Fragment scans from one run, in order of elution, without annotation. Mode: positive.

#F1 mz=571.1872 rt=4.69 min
# Product m/z,abundance %
571.1871,78
553.1835,5
535.1667,7
432.1457,7
432.0974,14
431.1391,53
413.1285,6
409.0818,8
406.0946,7
393.0889,4
392.0767,22
391.0713,100
387.1486,5
379.0690,3
375.0849,7
374.0810,44
372.1251,4
363.0765,16
362.0733,5
357.0745,5
356.0705,39
338.0597,5
336.0109,3
335.0086,34
334.0747,4
328.0753,4
314.0597,3
310.0650,12
308.0170,5
307.0138,59
288.0530,5
283.0605,5
270.0424,5
267.0312,3
201.0909,3
55.9348,4

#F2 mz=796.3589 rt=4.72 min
# Product m/z,abundance %
613.2313,5
600.2578,25
599.2544,100
598.2435,11
597.2397,3
527.1969,15
509.1848,4
460.2122,8
459.2080,38
450.1350,3
449.1322,21
448.1291,67
445.0682,3
435.2423,3
432.0975,3
419.1749,17
416.1279,6
412.0833,3
402.1483,8
398.1173,3
394.0736,4
393.0709,24
392.0687,94
391.0712,22
387.1494,5
384.1382,6
374.0604,5
356.1438,5
345.0163,4
336.0045,12
335.0077,7
307.0136,8
276.0809,3
258.0702,5
230.0751,4
201.0908,3

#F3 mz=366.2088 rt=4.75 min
# Product m/z,abundance %
366.2100,4
348.2198,2
347.2155,5
329.2077,6
325.2017,3
324.1996,36
323.1965,100
311.1947,2
306.1890,6
305.1858,17
288.1789,6
287.1755,17
189.1640,3
168.1015,3
157.1056,5
156.1020,32
141.0547,2
138.0914,5
123.0441,4

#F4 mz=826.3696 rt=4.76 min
# Product m/z,abundance %
630.2671,5
629.2639,21
571.2176,22
570.2144,100
557.2061,2
540.1995,3
539.1968,11
511.2020,3
483.1713,3
449.1321,9
448.1288,53
416.1518,4
407.0974,11
406.0944,88
393.0689,9
392.0664,69
378.1000,6
376.0842,7
374.0621,4
362.1169,2
360.0997,2
359.1182,3
345.0165,3
344.1065,2
342.0907,3
336.0037,9
298.0652,2
147.1169,3

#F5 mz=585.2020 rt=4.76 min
# Product m/z,abundance %
585.2023,100
535.1653,5
525.1077,8
463.1064,8
448.0834,10
432.1422,12
431.1388,66
429.1226,5
419.1756,13
413.1281,13
407.0983,5
406.0946,43
398.1049,6
390.0635,11
389.1007,11
388.0969,70
387.1488,10
378.1002,6
376.0937,17
374.0746,6
372.1254,8
362.1173,6
357.0733,7
356.0704,53
346.0854,6
338.0598,7
328.0753,11
316.0388,5
314.0595,8
310.0650,20
302.0599,5
288.0521,7
270.0421,7
210.0338,7
192.0233,8
55.9347,7

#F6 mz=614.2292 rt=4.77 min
# Product m/z,abundance %
614.2290,3
474.1891,4
473.1861,9
460.2371,8
449.1322,13
448.1291,95
419.0890,2
417.1316,5
416.1281,12
398.1172,4
393.0695,11
392.0667,100
391.0696,10
374.0560,6
350.0558,3
345.0165,7
336.0043,17
335.0045,4
307.0140,6
294.0919,3
278.9822,2
277.0852,2
276.0807,6
274.0652,5
272.0804,3

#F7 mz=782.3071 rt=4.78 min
# Product m/z,abundance %
586.2052,23
585.2021,100
584.2800,3
535.1652,3
525.1074,3
463.1061,3
448.1322,12
432.1423,6
431.1388,36
419.1752,7
413.1282,6
407.0977,3
406.0945,17
405.1602,4
403.2358,25
402.2329,35
401.2296,25
392.0663,19
390.0645,4
389.1002,6
388.0968,39
387.1486,4
376.0956,8
372.1245,3
362.1173,3
357.0731,4
356.0704,27
346.0858,4
338.0597,4
336.0041,3
328.0749,5
314.0594,4
310.0648,8
249.1728,3
248.1703,13
247.1669,16

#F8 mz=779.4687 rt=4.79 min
# Product m/z,abundance %
402.2332,15
401.2298,100
248.1703,4
247.1670,44
177.0523,3

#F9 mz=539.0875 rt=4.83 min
# Product m/z,abundance %
539.0876,100
510.0490,1
484.0278,8
483.0247,52
482.0169,5
468.0406,1
465.0136,3
459.0251,1
455.0286,1
454.0219,1
444.0140,2
441.0129,2
440.0060,2
437.0172,2
428.0168,1
427.0082,4
426.0037,2
413.0193,3
400.0251,1
379.0096,4
378.0031,9
374.9794,1
373.9721,1
362.0080,3
360.9998,3
359.9906,1

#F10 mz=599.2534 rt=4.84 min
# Product m/z,abundance %
599.2554,81
569.2432,14
460.2104,17
459.2067,100
458.2214,16
434.1125,6
432.0975,9
429.1959,24
402.1486,37
393.0843,9
392.0783,72
391.0711,62
384.1382,15
378.0555,7
374.0683,13
370.1225,6
368.1384,7
364.0825,8
363.0755,9
358.1099,10
354.1275,7
350.1284,13
346.0720,6
335.0085,22
307.0136,36
288.0529,11
272.0809,13
270.0424,12
262.1015,19
258.0702,12
244.0908,6
242.0752,17
230.0753,16
228.0596,6
201.0911,8
177.1638,6

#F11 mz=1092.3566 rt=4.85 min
# Product m/z,abundance %
449.1314,12
448.1284,100
393.0688,9
392.0659,91
374.0556,4
350.0551,2
345.0161,7
336.0035,16
334.9952,2

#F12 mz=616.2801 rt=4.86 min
# Product m/z,abundance %
450.1339,8
449.1320,17
448.1291,7
420.1790,11
419.1758,100
394.0723,7
393.0700,17
392.0689,15
391.0709,4
363.1132,2
362.1046,3
337.0068,2
336.0039,3

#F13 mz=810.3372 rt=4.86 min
# Product m/z,abundance %
614.2366,23
613.2333,100
612.2209,12
595.2224,14
571.2171,6
570.2170,10
474.1890,7
473.1862,33
455.1758,6
449.1318,17
448.1290,80
447.1349,4
446.1339,28
432.0962,6
419.1755,10
417.1328,7
416.1281,42
401.2305,5
398.1165,15
393.0710,14
392.0681,87
391.0713,38
390.0710,25
389.0753,4
370.1225,5
363.0735,6
356.0712,5
352.1125,4
336.0049,12
335.0086,13
308.0699,5
307.0137,20
294.0915,14
276.0807,16
274.0651,12
121.1012,8

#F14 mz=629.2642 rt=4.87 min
# Product m/z,abundance %
629.2582,8
571.2181,16
570.2144,87
539.1968,9
511.2007,3
483.1691,2
476.2091,5
448.1299,2
447.1211,3
432.1204,7
416.1522,4
415.1511,2
407.0983,11
406.0946,100
405.0888,2
398.1424,2
394.0942,2
392.0702,2
391.0706,2
390.0649,4
378.1002,10
376.0880,9
374.0692,4
342.0906,2
298.0656,2
293.0837,2
288.0515,3
270.0426,3
147.1167,4
121.1013,3

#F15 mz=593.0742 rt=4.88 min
# Product m/z,abundance %
575.0610,2
319.0270,5
317.0114,2
307.0267,6
306.0181,5
305.0114,23
303.0316,3
290.0742,7
289.0706,100
288.0630,41
277.0161,3
275.0359,4
273.0754,5
271.0602,3
249.0217,12
243.0652,2

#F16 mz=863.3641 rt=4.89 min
# Product m/z,abundance %
667.2639,3
666.2598,13
623.2370,4
622.2328,15
605.2271,3
604.2232,14
577.2311,2
576.2278,9
561.2111,3
549.2280,3
534.1907,3
469.1544,10
449.1328,14
448.1292,100
425.1284,5
394.0443,4
393.0694,11
392.0663,95
374.0555,4
350.0556,3
345.0164,5
336.0039,13
332.0818,3

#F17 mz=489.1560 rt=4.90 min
# Product m/z,abundance %
449.1318,11
448.1286,80
419.0896,2
393.0690,12
392.0661,100
391.0578,3
374.0557,6
350.0555,4
345.0164,10
336.0037,21
334.9956,3
278.9824,3

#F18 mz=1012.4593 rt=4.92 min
# Product m/z,abundance %
694.3267,9
654.3038,18
653.3005,91
636.2932,19
635.2896,100
623.2904,7
617.2792,8
607.2954,13
605.2798,18
604.2721,6
587.2699,8
526.2261,11
499.1620,4
486.1570,5
459.1667,7
458.1626,58
456.2014,5
449.1317,6
448.1289,44
438.1852,27
426.1854,15
413.0766,14
408.1747,11
403.1061,6
402.0992,10
393.0693,5
392.0665,55
390.0970,5
389.0912,31
388.0839,34
372.1374,5
358.1222,8
336.0043,8
311.0444,5
288.0529,5
121.1012,5

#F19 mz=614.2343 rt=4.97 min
# Product m/z,abundance %
572.1883,4
571.2082,5
570.2176,6
556.1982,3
554.1785,3
553.1736,2
527.1971,3
509.1849,4
489.1563,3
473.1861,3
460.2360,3
449.1322,13
448.1292,99
432.1441,3
431.1341,5
430.1730,3
416.1278,3
393.0711,12
392.0674,100
391.0702,10
374.0550,5
373.0596,2
364.0808,2
357.0751,6
356.0703,8
350.0561,2
345.0169,6
336.0042,17
335.0030,4
329.0820,2
328.0759,2
307.0136,5
288.0522,2
278.9826,2
270.0426,2
201.0913,3

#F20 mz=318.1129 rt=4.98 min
# Product m/z,abundance %
318.1138,3
313.1085,2
301.0863,4
296.0995,3
295.0966,25
290.0913,28
287.0188,3
286.0427,4
285.0397,7
278.0515,3
277.0874,6
273.0841,7
272.0808,100
254.0698,12
236.0580,4
229.0744,3
163.1120,2
161.0959,2
147.1170,3
145.1014,3
139.0394,2
123.0441,2
119.0859,2
107.0857,2
95.0493,2
60.0447,2

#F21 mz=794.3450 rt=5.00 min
# Product m/z,abundance %
579.2280,2
449.1322,16
448.1291,100
419.1752,4
393.0693,11
392.0666,86
391.0703,5
374.0560,4
345.0164,5
336.0040,12
334.9975,2

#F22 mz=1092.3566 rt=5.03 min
# Product m/z,abundance %
449.1314,11
448.1284,100
393.0687,8
392.0660,89
374.0556,4
350.0553,2
345.0162,6
336.0036,15
334.9954,2

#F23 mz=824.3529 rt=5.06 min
# Product m/z,abundance %
628.2341,4
627.2338,17
610.2405,6
609.2371,22
577.2121,3
527.1929,2
526.1887,11
462.1067,4
449.1319,19
448.1288,100
446.1337,4
439.1800,2
439.0921,3
422.0874,4
421.0816,18
415.1442,3
407.0992,2
406.0946,14
394.0912,3
393.0824,20
392.0665,90
390.0699,4
389.0547,2
374.0560,4
363.0754,3
345.0167,5
337.0211,2
336.0038,12
332.1429,3
310.9488,4
304.9979,4
301.0606,7
292.9382,8
244.9980,5
230.9826,3
212.9717,2

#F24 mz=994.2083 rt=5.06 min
# Product m/z,abundance %
798.1055,26
797.1025,100
796.1096,2
779.0920,4
761.0812,2
741.0368,2
599.9986,3
551.0512,9
522.0490,4
498.0830,3
497.0767,8
494.9881,6
469.0828,2
449.1317,2
448.1288,14
441.0132,2
413.0197,3
392.0663,12

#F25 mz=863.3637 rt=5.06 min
# Product m/z,abundance %
667.2631,4
666.2593,17
623.2361,4
622.2324,17
605.2268,3
604.2228,15
577.2319,2
576.2282,10
561.2112,4
549.2253,3
534.1916,3
469.1541,12
449.1325,17
448.1291,100
446.1338,2
425.1277,6
419.0898,2
394.0419,4
393.0691,13
392.0663,100
390.0705,2
374.0555,4
350.0552,4
345.0163,5
336.0037,14
334.9960,2
332.0814,4

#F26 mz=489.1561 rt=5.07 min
# Product m/z,abundance %
449.1318,13
448.1287,81
393.0690,12
392.0662,100
391.0583,3
374.0556,6
350.0554,4
345.0163,10
336.0037,20
334.9957,3
278.9823,3

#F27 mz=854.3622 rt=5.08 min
# Product m/z,abundance %
658.2573,4
657.2582,7
639.2484,7
614.2276,24
612.2307,2
598.2419,4
597.2382,13
569.1937,10
539.1968,5
525.2050,3
494.1606,3
449.1322,3
448.1290,25
439.2282,29
438.2249,100
432.0978,3
395.2022,4
394.1987,16
393.0706,2
392.0673,29
391.0711,22
390.0711,2
363.0754,3
336.0048,4
335.0085,6
307.0136,9
210.0374,3

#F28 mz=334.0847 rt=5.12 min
# Product m/z,abundance %
334.0831,33
311.0688,21
294.0612,9
293.9933,6
293.0583,100
292.9900,4
289.0556,5
288.0530,59
271.0452,5
270.0424,60
257.0809,3
252.0308,6
213.9797,2
176.9846,4
158.9739,8
123.0441,3
60.0447,3

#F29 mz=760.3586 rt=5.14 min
# Product m/z,abundance %
546.2471,3
545.2440,16
527.2340,2
449.1322,18
448.1292,100
393.0694,12
392.0665,84
374.0564,3
348.1379,7
345.0171,4
336.0041,12
330.1277,3

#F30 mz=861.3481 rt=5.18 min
# Product m/z,abundance %
665.2467,6
664.2437,31
621.2208,4
620.2172,20
602.2073,8
577.1992,2
575.2151,10
574.2119,52
563.1956,2
559.1888,4
546.2189,2
531.1954,3
523.0916,3
449.1319,12
448.1288,100
446.1337,2
423.1119,2
413.0789,7
411.0623,2
401.0538,2
393.0691,9
392.0663,97
390.0708,3
374.0559,4
350.0556,3
345.0193,5
336.0038,13
308.1771,3

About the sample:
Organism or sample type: Alternaria
Instrument: Q Exactive
Study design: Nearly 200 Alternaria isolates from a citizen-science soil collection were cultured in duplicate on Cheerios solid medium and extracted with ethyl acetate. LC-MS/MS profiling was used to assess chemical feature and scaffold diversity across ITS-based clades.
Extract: ethyl acetate
Time: 3 weeks
Material: fungal culture extract
Method: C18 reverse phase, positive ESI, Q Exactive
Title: Chemical and Genetic Fungal Diversity
